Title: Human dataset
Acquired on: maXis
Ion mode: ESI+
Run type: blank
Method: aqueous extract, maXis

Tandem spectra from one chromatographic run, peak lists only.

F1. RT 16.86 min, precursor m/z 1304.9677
245.9332, 4.75; 622.0236, 9.05; 682.9819, 5.20; 683.9492, 22.00; 685.9531, 7.57; 690.6657, 5.13; 701.9584, 100.00; 702.9594, 23.99; 703.9605, 44.38; 704.0583, 5.39; 704.9518, 15.14; 711.9514, 15.71; 713.9489, 13.28; 1304.9681, 12.12

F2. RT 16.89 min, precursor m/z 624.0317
393.9688, 2.88; 455.9859, 2.27; 475.9918, 2.10; 477.9875, 4.84; 540.0041, 11.90; 558.0142, 3.33; 622.0287, 100.00; 624.0311, 2.18

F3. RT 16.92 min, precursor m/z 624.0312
393.9694, 2.47; 455.9862, 2.20; 475.9923, 2.68; 477.9875, 4.60; 540.0048, 10.27; 558.0144, 3.85; 622.0287, 100.00; 624.0319, 2.08

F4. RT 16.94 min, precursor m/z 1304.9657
516.9604, 6.09; 582.0159, 8.07; 681.9581, 5.10; 683.9481, 13.10; 685.9326, 6.79; 701.9581, 100.00; 702.9657, 17.13; 703.9566, 43.73; 704.9515, 11.40; 711.9551, 12.10; 712.9561, 6.44; 713.9520, 5.73; 1010.6652, 8.42; 1304.9751, 13.31

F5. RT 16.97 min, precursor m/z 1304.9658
622.0389, 10.57; 681.9525, 10.65; 683.9415, 18.32; 684.9452, 6.97; 685.9537, 8.22; 701.9609, 100.00; 702.0587, 9.08; 702.9601, 27.49; 703.9564, 48.78; 704.9568, 9.94; 711.9506, 16.37; 712.9524, 8.38; 713.9544, 10.41; 1304.9670, 17.07

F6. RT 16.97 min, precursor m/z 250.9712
81.0094, 7.20; 97.9526, 6.52; 97.9723, 6.86; 113.9598, 7.20; 115.9593, 100.00; 116.9603, 6.63; 133.9684, 52.54; 134.9688, 10.35; 140.9878, 6.86; 141.9595, 7.54; 145.0623, 6.98; 167.9130, 7.20; 188.9632, 7.87; 222.9789, 6.75

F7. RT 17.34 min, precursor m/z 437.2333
97.9687, 7.81; 109.1257, 7.59; 123.9945, 7.48; 141.9611, 14.20; 159.9693, 9.90; 246.8819, 6.71; 251.0816, 6.82; 310.0938, 6.82; 310.1533, 13.09; 329.1848, 7.92; 357.8123, 7.37; 361.0003, 6.82; 435.2698, 7.81; 437.2320, 100.00

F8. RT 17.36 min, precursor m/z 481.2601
116.9546, 8.19; 129.9679, 10.78; 174.0422, 8.91; 188.9797, 8.62; 197.8250, 8.62; 201.0758, 8.48; 202.0183, 8.48; 214.0353, 11.07; 226.0647, 8.19; 289.7756, 8.33; 313.1465, 8.48; 321.7773, 9.91; 399.3459, 8.19; 481.2608, 100.00

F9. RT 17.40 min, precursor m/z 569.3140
230.9940, 9.85; 267.0737, 9.99; 305.9945, 9.44; 329.8536, 8.89; 337.1562, 8.75; 361.3591, 9.44; 370.7908, 10.13; 387.7490, 9.03; 389.7870, 9.99; 411.8855, 8.62; 447.1355, 9.03; 461.7840, 10.81; 472.0795, 9.85; 569.3099, 100.00

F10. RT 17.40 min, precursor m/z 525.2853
77.9263, 13.73; 153.1245, 11.09; 173.9976, 11.44; 257.9533, 11.09; 321.1964, 11.62; 358.0190, 13.21; 375.1555, 10.74; 376.9209, 11.09; 395.0240, 12.15; 402.0038, 13.90; 413.9883, 10.91; 436.9634, 12.15; 449.2227, 11.80; 525.2866, 100.00

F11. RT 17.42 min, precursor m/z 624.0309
393.9693, 3.02; 413.9748, 2.15; 455.9861, 2.34; 475.9923, 2.98; 477.9877, 5.05; 540.0045, 11.70; 558.0150, 3.55; 622.0290, 100.00; 624.0293, 2.62

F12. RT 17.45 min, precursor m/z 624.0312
331.9532, 2.14; 393.9706, 3.01; 413.9755, 2.02; 415.9706, 2.03; 455.9867, 2.57; 475.9920, 2.88; 477.9877, 4.73; 540.0045, 11.44; 558.0145, 3.84; 622.0287, 100.00; 624.0317, 2.08

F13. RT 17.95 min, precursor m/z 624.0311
393.9695, 2.83; 475.9929, 2.55; 477.9880, 4.61; 540.0044, 12.49; 558.0150, 3.43; 622.0289, 100.00; 624.0335, 2.18

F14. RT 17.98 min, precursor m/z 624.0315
393.9694, 3.48; 455.9867, 2.57; 475.9919, 3.47; 477.9884, 4.34; 540.0052, 11.35; 558.0153, 4.49; 622.0292, 100.00; 624.0321, 2.33

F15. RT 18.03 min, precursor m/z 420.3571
97.0655, 9.77; 119.9531, 9.48; 151.1117, 9.06; 184.8707, 9.34; 185.1411, 10.04; 247.1131, 9.63; 249.0768, 12.70; 298.9080, 10.04; 313.2029, 13.53; 323.2303, 9.20; 329.8501, 9.20; 336.2892, 9.20; 375.2827, 9.20; 420.3568, 100.00

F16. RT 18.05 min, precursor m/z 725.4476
181.1036, 10.06; 285.1619, 11.28; 305.1051, 13.56; 403.0009, 9.60; 474.8044, 9.45; 494.3406, 9.75; 512.1407, 9.60; 514.7937, 9.45; 539.2327, 10.06; 543.8445, 9.91; 555.2437, 12.04; 556.2493, 13.11; 557.2564, 100.00; 558.2594, 29.13

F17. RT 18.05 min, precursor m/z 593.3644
177.0366, 5.88; 210.1160, 6.10; 227.0461, 4.86; 340.1494, 6.61; 347.0913, 5.59; 359.7777, 4.86; 392.9369, 5.52; 424.1777, 19.25; 425.1806, 100.00; 426.1832, 21.64; 427.1786, 5.88; 438.0653, 6.82; 440.1646, 8.42; 593.3580, 5.23

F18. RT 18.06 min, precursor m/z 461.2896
126.9716, 3.70; 155.9713, 3.70; 173.0054, 3.65; 181.1064, 3.70; 199.0965, 3.70; 243.1236, 4.59; 253.0826, 3.92; 292.0934, 10.45; 293.1028, 100.00; 294.1091, 14.82; 295.1057, 10.34; 330.9414, 3.76; 331.8315, 3.87; 334.4037, 3.92

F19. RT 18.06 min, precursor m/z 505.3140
77.0200, 4.86; 149.9534, 4.50; 196.0872, 3.96; 243.1217, 4.14; 262.9804, 4.14; 287.1474, 4.86; 336.1232, 11.47; 337.1279, 100.00; 338.1307, 23.12; 339.1287, 6.96; 381.7255, 3.96; 403.2206, 4.03; 403.8794, 4.68; 505.3107, 8.11

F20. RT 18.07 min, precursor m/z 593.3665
127.0545, 4.75; 171.0657, 5.26; 215.0195, 5.33; 233.9173, 5.04; 233.9660, 5.04; 357.1952, 4.75; 424.1752, 7.78; 425.1810, 100.00; 425.2715, 5.55; 426.1862, 14.04; 427.1810, 13.24; 493.3558, 4.97; 536.9643, 5.11; 591.3840, 7.78

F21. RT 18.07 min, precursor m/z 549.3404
158.9670, 3.93; 177.1161, 4.04; 194.9393, 3.99; 225.1273, 4.26; 233.0638, 3.99; 274.1037, 3.93; 283.1750, 4.32; 331.1729, 6.17; 380.1488, 6.67; 381.1547, 100.00; 382.1569, 16.49; 383.1500, 12.40; 384.1522, 4.37; 549.3345, 6.50

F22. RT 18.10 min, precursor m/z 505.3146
120.0010, 7.81; 156.0780, 8.05; 199.1049, 7.93; 222.9582, 8.91; 284.8767, 7.93; 287.1448, 13.42; 293.6835, 8.91; 310.2200, 7.93; 335.1176, 15.00; 337.1290, 100.00; 338.1324, 23.78; 339.1332, 10.73; 347.9215, 8.54; 448.0736, 7.93

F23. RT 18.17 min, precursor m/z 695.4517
154.0978, 7.67; 196.9400, 6.33; 459.2635, 6.62; 484.1760, 6.33; 484.5565, 6.81; 487.4399, 6.04; 512.3751, 7.67; 529.2336, 8.06; 566.0582, 6.23; 601.6248, 7.39; 623.0055, 6.33; 691.1161, 7.39; 693.5010, 6.14; 695.4525, 100.00

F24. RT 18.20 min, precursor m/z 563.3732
80.9040, 5.48; 130.9375, 4.43; 194.9421, 4.92; 198.0086, 4.29; 200.0400, 4.36; 202.0326, 5.13; 290.1176, 5.34; 317.1164, 4.92; 331.8207, 4.36; 336.7889, 4.71; 393.1815, 6.05; 560.3378, 4.57; 560.8583, 4.78; 563.3739, 100.00

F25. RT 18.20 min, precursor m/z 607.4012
65.8834, 16.32; 109.1091, 11.85; 194.9449, 12.72; 196.9260, 10.31; 226.9534, 10.48; 250.9778, 11.34; 274.0116, 9.97; 294.1811, 10.48; 319.9652, 11.17; 406.7629, 11.68; 445.8296, 10.14; 459.8088, 9.97; 605.3842, 39.87; 607.4010, 100.00

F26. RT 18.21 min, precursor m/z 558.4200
107.0855, 13.85; 148.1211, 14.32; 166.0977, 24.26; 177.1108, 17.79; 221.0186, 15.01; 266.1976, 15.01; 287.3480, 19.86; 345.7411, 14.55; 374.9402, 15.93; 385.2561, 20.56; 470.2591, 18.48; 490.2789, 15.93; 555.3469, 100.00; 556.3535, 85.01

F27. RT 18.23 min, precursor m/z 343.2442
115.0600, 9.74; 120.0424, 7.88; 136.0542, 7.59; 140.8700, 8.17; 158.0611, 7.88; 158.1036, 7.74; 220.8777, 9.17; 226.2183, 8.31; 240.2285, 8.02; 269.0397, 9.17; 282.2493, 8.59; 299.2314, 9.17; 302.9080, 8.17; 343.2444, 100.00

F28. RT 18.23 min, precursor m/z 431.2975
93.0713, 6.46; 170.0637, 5.96; 173.8772, 5.54; 236.1664, 5.46; 239.1818, 6.55; 247.9670, 8.14; 249.9618, 5.96; 277.1101, 9.99; 319.0096, 5.62; 371.1089, 5.62; 371.1855, 7.64; 397.2240, 5.88; 415.0450, 5.54; 431.2982, 100.00

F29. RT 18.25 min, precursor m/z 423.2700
54.9567, 10.68; 115.9624, 14.76; 133.0511, 12.40; 133.9272, 12.24; 149.0441, 16.17; 174.9930, 11.30; 188.9826, 10.99; 199.0260, 19.47; 233.8931, 15.08; 311.8326, 10.83; 337.1867, 11.30; 358.2188, 16.02; 407.0255, 11.77; 423.2693, 100.00

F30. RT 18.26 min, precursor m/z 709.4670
122.0676, 5.92; 184.9546, 6.59; 199.1274, 5.50; 414.9843, 5.33; 438.8898, 5.25; 466.8557, 7.09; 567.7240, 6.08; 602.0245, 5.33; 609.5588, 5.08; 622.0304, 5.42; 706.4431, 6.75; 707.3582, 11.58; 707.3983, 6.67; 709.4667, 100.00

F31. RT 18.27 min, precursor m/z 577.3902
186.1162, 1.77; 229.8674, 1.52; 283.1985, 1.75; 286.8193, 1.57; 301.1393, 2.11; 315.9459, 1.59; 329.2009, 1.62; 332.0670, 1.52; 380.1234, 1.52; 384.1178, 2.06; 384.4568, 1.59; 425.1880, 2.26; 494.4824, 1.80; 577.3904, 100.00

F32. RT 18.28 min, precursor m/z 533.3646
134.9736, 1.21; 147.0732, 1.38; 149.0226, 1.44; 165.1027, 1.25; 202.0496, 1.27; 208.8531, 1.25; 230.0633, 1.56; 232.9941, 1.18; 255.0248, 1.20; 259.9143, 1.18; 332.2195, 1.21; 408.9286, 1.18; 449.8005, 1.25; 533.3641, 100.00

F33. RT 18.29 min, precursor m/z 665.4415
137.0623, 13.61; 152.0516, 12.07; 185.1331, 10.38; 266.9798, 11.57; 309.2733, 17.18; 311.2975, 11.57; 341.8602, 12.24; 465.6754, 10.21; 513.2279, 11.40; 517.8157, 11.90; 567.6530, 10.55; 622.0279, 63.77; 623.0381, 11.22; 665.4395, 100.00

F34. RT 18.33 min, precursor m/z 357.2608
97.0656, 5.63; 118.9755, 5.13; 141.0730, 6.05; 169.0413, 6.13; 173.0996, 6.13; 183.0618, 6.89; 266.9538, 5.71; 282.8240, 5.04; 295.7379, 5.21; 298.8189, 5.80; 311.1906, 5.46; 330.0164, 5.63; 355.2705, 6.72; 357.2608, 100.00

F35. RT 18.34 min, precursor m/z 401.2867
115.9629, 18.05; 116.9735, 6.83; 117.9582, 18.63; 119.9592, 9.42; 149.9828, 6.26; 191.9545, 5.70; 243.9393, 6.04; 248.9153, 6.09; 286.9372, 5.53; 296.9374, 10.22; 331.9531, 8.41; 373.9591, 12.30; 393.9731, 8.41; 401.2849, 100.00

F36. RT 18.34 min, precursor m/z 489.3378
105.0347, 10.36; 133.0912, 7.18; 171.0164, 9.55; 181.0021, 7.28; 185.1142, 6.63; 186.1216, 6.73; 194.9588, 6.46; 217.0501, 6.54; 322.1429, 6.73; 404.6989, 8.73; 408.1050, 6.46; 420.7379, 6.54; 457.3145, 6.91; 489.3390, 100.00

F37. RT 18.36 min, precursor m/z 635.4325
140.9597, 3.98; 188.0547, 3.80; 261.1174, 4.15; 274.8394, 3.86; 283.2621, 6.03; 311.2081, 5.50; 311.2884, 4.86; 314.9115, 3.92; 370.4123, 4.33; 469.2075, 5.62; 501.7936, 3.74; 588.5327, 3.86; 633.3807, 4.10; 635.4312, 100.00

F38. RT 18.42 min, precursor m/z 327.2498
119.1098, 7.09; 145.8895, 6.51; 165.1086, 11.77; 176.8621, 6.84; 215.8874, 8.51; 221.8703, 6.26; 232.8655, 6.51; 235.8948, 8.43; 240.8723, 10.27; 243.8873, 7.76; 263.8998, 6.26; 325.2119, 7.18; 325.3206, 6.84; 327.2496, 100.00

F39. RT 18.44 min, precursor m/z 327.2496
149.0194, 20.41; 167.9595, 11.71; 176.9177, 18.52; 185.8802, 14.09; 203.8675, 14.56; 215.8870, 18.20; 222.8604, 15.66; 232.8560, 16.77; 233.9234, 11.87; 235.8932, 27.22; 244.8778, 13.61; 283.1682, 14.09; 320.3741, 12.02; 327.2502, 100.00

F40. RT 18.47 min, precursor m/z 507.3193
195.1143, 7.76; 214.1081, 10.31; 217.8736, 7.18; 227.1209, 11.36; 243.1170, 7.53; 302.1456, 8.11; 302.2294, 8.69; 337.1214, 21.90; 338.1242, 10.55; 426.2007, 7.42; 504.3503, 31.52; 505.3450, 7.30; 505.4487, 10.08; 507.3211, 100.00

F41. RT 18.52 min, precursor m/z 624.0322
393.9694, 3.74; 413.9757, 2.56; 415.9709, 2.37; 455.9882, 2.26; 475.9925, 2.89; 477.9882, 4.82; 540.0051, 11.39; 541.0048, 2.02; 558.0138, 3.44; 622.0289, 100.00; 624.0331, 2.08

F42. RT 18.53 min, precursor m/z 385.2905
126.9738, 20.42; 128.9653, 15.37; 154.0731, 12.84; 174.0030, 15.56; 174.8983, 15.37; 204.0294, 12.65; 210.0844, 14.78; 223.9033, 14.78; 310.3181, 13.62; 330.8221, 13.04; 339.1569, 13.43; 382.3321, 14.01; 383.2057, 18.68; 385.2922, 100.00

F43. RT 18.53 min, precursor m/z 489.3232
240.9774, 16.17; 264.8663, 12.46; 295.7720, 14.31; 321.1346, 56.11; 321.2394, 20.07; 322.1360, 24.72; 325.2778, 13.57; 327.2310, 12.82; 329.1647, 12.08; 349.0979, 14.50; 356.0550, 13.76; 396.6814, 12.08; 486.3014, 20.07; 487.3262, 100.00

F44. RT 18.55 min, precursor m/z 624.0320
331.9541, 2.29; 393.9693, 3.31; 413.9735, 2.51; 415.9716, 2.42; 455.9861, 2.87; 475.9932, 3.20; 477.9887, 5.54; 540.0052, 14.54; 558.0151, 4.36; 622.0284, 100.00; 624.0317, 2.02

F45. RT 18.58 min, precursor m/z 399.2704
115.9637, 52.05; 117.9625, 36.89; 172.9920, 16.27; 175.0073, 12.77; 176.9865, 16.97; 179.9740, 14.03; 202.9887, 15.71; 247.9304, 22.86; 287.9457, 13.05; 291.9353, 15.28; 311.2938, 13.46; 315.1606, 12.34; 331.9530, 18.09; 399.2731, 100.00

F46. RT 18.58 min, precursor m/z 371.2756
111.1178, 14.92; 116.9701, 13.81; 150.0581, 13.81; 163.0276, 13.81; 174.9877, 13.13; 176.9853, 14.48; 185.1115, 14.70; 188.0191, 18.04; 190.9992, 13.59; 196.9204, 14.26; 200.8872, 18.93; 268.2700, 14.48; 329.2441, 16.26; 371.2779, 100.00

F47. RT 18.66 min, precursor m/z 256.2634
115.9660, 25.44; 126.9739, 17.19; 131.0040, 16.32; 131.0901, 13.16; 133.9779, 15.09; 146.1059, 12.10; 149.1320, 13.33; 167.0676, 18.25; 170.9938, 18.25; 186.1787, 12.46; 187.0176, 14.04; 192.8681, 17.72; 201.0188, 12.10; 256.2635, 100.00

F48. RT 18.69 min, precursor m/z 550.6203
101.0746, 5.35; 219.0435, 5.21; 234.0607, 5.00; 270.1985, 5.14; 290.0683, 5.14; 298.3473, 6.88; 381.1481, 8.83; 384.7330, 5.56; 547.3665, 16.54; 548.0418, 11.47; 548.3806, 15.71; 548.5186, 5.28; 548.6053, 13.00; 550.6223, 100.00

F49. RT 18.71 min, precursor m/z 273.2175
95.0888, 17.76; 97.0606, 22.20; 105.0661, 18.84; 123.0755, 15.77; 143.0828, 15.47; 145.1009, 26.20; 148.0831, 16.54; 161.0933, 18.23; 163.1096, 20.98; 188.1177, 25.59; 201.1608, 22.06; 258.1947, 30.32; 259.1964, 18.37; 273.2152, 100.00

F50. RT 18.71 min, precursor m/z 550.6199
174.0692, 3.79; 298.3410, 9.99; 381.1510, 14.59; 382.1569, 3.56; 413.7141, 4.08; 489.2614, 3.79; 516.1282, 3.62; 547.3740, 12.41; 547.4321, 4.31; 547.4760, 4.65; 548.0383, 5.34; 548.3744, 8.33; 548.9680, 3.91; 550.6202, 100.00

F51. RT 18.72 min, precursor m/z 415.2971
116.0534, 8.51; 144.0713, 7.40; 158.9476, 7.29; 161.0621, 8.18; 163.1475, 7.29; 182.0820, 7.51; 189.1608, 8.07; 249.0719, 22.31; 280.2425, 8.51; 327.2055, 7.73; 365.1853, 7.51; 413.2408, 8.07; 413.3163, 18.90; 415.2953, 100.00

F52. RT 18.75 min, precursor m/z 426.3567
99.0814, 6.34; 133.0504, 52.44; 134.0495, 13.27; 135.0754, 6.56; 149.0446, 100.00; 150.0449, 12.60; 151.0405, 8.20; 167.0565, 23.55; 168.0557, 9.61; 184.8866, 8.12; 186.9815, 6.19; 189.0075, 7.60; 199.0351, 8.42; 315.1731, 6.56

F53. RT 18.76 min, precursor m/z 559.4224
133.1042, 8.81; 154.0897, 9.38; 163.1336, 11.93; 237.1110, 8.95; 249.1577, 9.80; 273.9755, 9.80; 359.0436, 8.81; 411.2319, 9.38; 437.7880, 10.23; 447.3178, 8.81; 516.3573, 10.23; 553.7231, 8.67; 557.4219, 11.36; 559.4237, 100.00

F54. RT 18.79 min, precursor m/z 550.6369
215.0939, 2.34; 283.2710, 1.41; 298.3491, 4.68; 299.3507, 2.50; 381.1571, 3.84; 382.1640, 1.39; 494.0128, 1.68; 547.3885, 2.66; 548.0652, 1.43; 548.3262, 1.37; 548.3978, 3.11; 548.6188, 4.44; 548.6827, 1.54; 550.6375, 100.00

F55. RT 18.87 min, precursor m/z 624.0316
393.9694, 3.07; 455.9848, 2.53; 475.9902, 3.47; 477.9877, 5.52; 540.0045, 10.90; 558.0156, 4.80; 622.0281, 100.00; 624.0295, 2.60

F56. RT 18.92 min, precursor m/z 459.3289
133.9780, 7.40; 195.1228, 8.27; 197.1216, 7.62; 233.1097, 7.40; 235.0560, 6.74; 265.1741, 7.18; 270.1889, 6.53; 278.8636, 7.62; 293.1020, 41.99; 295.1096, 6.85; 368.1018, 6.85; 457.2762, 9.90; 457.3097, 9.90; 459.3277, 100.00

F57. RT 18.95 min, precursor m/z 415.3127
91.0560, 5.24; 116.0611, 5.59; 123.9649, 5.85; 190.0277, 5.33; 225.9009, 5.41; 248.0753, 7.78; 249.0831, 22.89; 260.1363, 5.68; 311.1607, 5.76; 316.2375, 6.11; 336.2186, 5.76; 357.2925, 5.59; 413.3040, 8.73; 415.3125, 100.00

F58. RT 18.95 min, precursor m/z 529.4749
146.0738, 14.54; 161.0987, 17.96; 219.1790, 78.08; 220.1821, 35.01; 235.1753, 100.00; 236.1804, 17.42; 304.8535, 13.46; 305.1739, 18.31; 487.4571, 43.26; 489.4743, 16.33; 526.2230, 13.65; 526.3105, 19.57; 527.4065, 14.18; 529.4782, 43.09

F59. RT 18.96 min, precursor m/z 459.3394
120.0872, 5.14; 123.1231, 5.14; 146.0233, 5.36; 185.0139, 4.92; 197.9929, 4.56; 215.0664, 4.49; 219.1787, 4.78; 293.1101, 12.89; 311.3185, 5.00; 351.2651, 4.27; 401.4138, 4.42; 403.3437, 4.78; 431.2853, 5.00; 459.3408, 100.00

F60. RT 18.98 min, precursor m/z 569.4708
114.0616, 13.23; 160.0417, 11.68; 210.1258, 12.37; 283.2712, 13.92; 284.9536, 13.92; 304.9763, 12.20; 305.9734, 12.89; 314.9359, 11.17; 327.0080, 14.26; 327.2093, 12.03; 469.7789, 14.60; 508.4173, 11.17; 555.1060, 11.51; 569.4716, 100.00

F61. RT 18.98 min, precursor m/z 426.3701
116.9756, 8.03; 133.0535, 48.80; 134.0538, 8.14; 149.0491, 100.00; 151.0466, 8.33; 160.9963, 9.40; 167.0610, 36.77; 168.0652, 12.21; 170.9979, 9.94; 175.0117, 17.54; 176.9880, 14.07; 187.0132, 14.20; 191.0064, 15.93; 343.1997, 7.73

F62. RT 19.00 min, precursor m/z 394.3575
106.0671, 1.34; 134.1004, 16.38; 135.1050, 3.05; 158.9995, 1.84; 171.0009, 1.65; 172.0811, 1.30; 172.9897, 1.42; 174.9956, 1.92; 209.0854, 1.78; 282.2290, 1.37; 322.2655, 2.63; 323.2647, 4.35; 324.2715, 1.67; 394.3575, 100.00

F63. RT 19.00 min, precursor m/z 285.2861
115.9680, 100.00; 192.8781, 65.04; 194.8743, 34.42; 202.8711, 43.55; 210.8887, 49.37; 212.8820, 54.93; 215.8943, 35.69; 222.8712, 34.42; 228.9008, 45.31; 230.8843, 32.15; 233.9081, 51.90; 238.8855, 48.85; 240.2353, 32.15; 240.8795, 32.15

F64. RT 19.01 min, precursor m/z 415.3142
107.0870, 7.93; 133.0997, 8.05; 159.0035, 6.95; 196.1516, 6.83; 239.9735, 8.66; 249.0841, 25.49; 282.9761, 7.68; 296.2802, 9.27; 305.2394, 7.81; 337.9418, 8.17; 346.8983, 7.07; 349.3646, 7.93; 376.2921, 7.07; 415.3163, 100.00

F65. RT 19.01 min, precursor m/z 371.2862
97.9714, 8.67; 118.9703, 9.11; 123.0483, 9.54; 128.1451, 9.25; 131.0028, 9.39; 149.1405, 12.43; 156.9855, 11.41; 175.0113, 8.81; 175.1218, 8.81; 205.0529, 10.98; 268.2708, 16.19; 287.1413, 8.81; 369.2765, 15.03; 371.2874, 100.00

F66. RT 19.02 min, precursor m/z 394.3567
134.0993, 23.00; 140.9999, 3.04; 158.9993, 3.25; 171.0013, 3.32; 173.0163, 5.23; 174.9931, 4.20; 176.9909, 2.59; 184.9916, 2.97; 198.0523, 2.99; 227.0558, 3.32; 245.0716, 2.59; 322.2599, 7.26; 323.2671, 4.24; 394.3572, 100.00

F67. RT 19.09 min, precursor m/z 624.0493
331.9598, 2.16; 393.9802, 3.85; 413.9869, 2.89; 455.9980, 3.93; 476.0046, 3.33; 478.0025, 4.56; 540.0195, 12.05; 541.0237, 2.53; 558.0292, 4.46; 622.0450, 100.00; 624.0479, 2.53

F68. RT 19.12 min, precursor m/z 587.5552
132.9811, 10.96; 158.9722, 9.45; 199.1420, 10.00; 232.1129, 9.45; 255.9347, 10.27; 256.1923, 8.91; 283.2635, 12.74; 351.1309, 8.91; 375.3124, 9.04; 402.7447, 8.50; 419.1685, 11.37; 558.0255, 10.14; 585.4902, 16.99; 587.5549, 100.00

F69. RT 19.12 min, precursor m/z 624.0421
289.9472, 2.41; 331.9577, 2.51; 393.9751, 3.73; 413.9819, 2.80; 415.9793, 2.23; 455.9921, 3.01; 475.9979, 2.32; 477.9973, 4.85; 540.0139, 14.15; 558.0229, 4.81; 622.0396, 100.00; 624.0428, 3.27

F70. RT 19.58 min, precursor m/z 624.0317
331.9523, 2.54; 393.9690, 3.36; 413.9758, 2.06; 455.9860, 2.89; 475.9930, 3.11; 477.9882, 5.75; 540.0051, 14.53; 558.0154, 4.80; 622.0290, 100.00; 624.0315, 2.40

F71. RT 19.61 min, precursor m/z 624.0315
393.9703, 3.35; 413.9745, 2.28; 415.9711, 2.77; 455.9877, 2.24; 475.9920, 3.34; 477.9881, 5.08; 540.0051, 11.91; 558.0162, 4.16; 622.0292, 100.00; 624.0342, 2.65

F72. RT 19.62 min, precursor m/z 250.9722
114.9602, 15.45; 115.9594, 100.00; 133.9707, 26.61; 135.9499, 9.01; 138.9843, 10.30; 151.9788, 11.16; 154.9700, 9.44; 166.9262, 9.44; 185.9261, 23.61; 189.8855, 12.30; 203.9386, 13.31; 209.9465, 9.16; 231.9061, 10.87; 247.8700, 10.16

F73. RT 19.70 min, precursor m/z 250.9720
115.9603, 100.00; 133.9696, 31.30; 145.0169, 8.37; 145.9495, 8.86; 168.8629, 8.01; 177.9166, 16.02; 180.9271, 8.62; 183.0079, 9.95; 185.9246, 12.74; 191.1254, 7.65; 194.0190, 8.13; 203.9356, 11.90; 208.8860, 7.53; 208.9366, 10.80
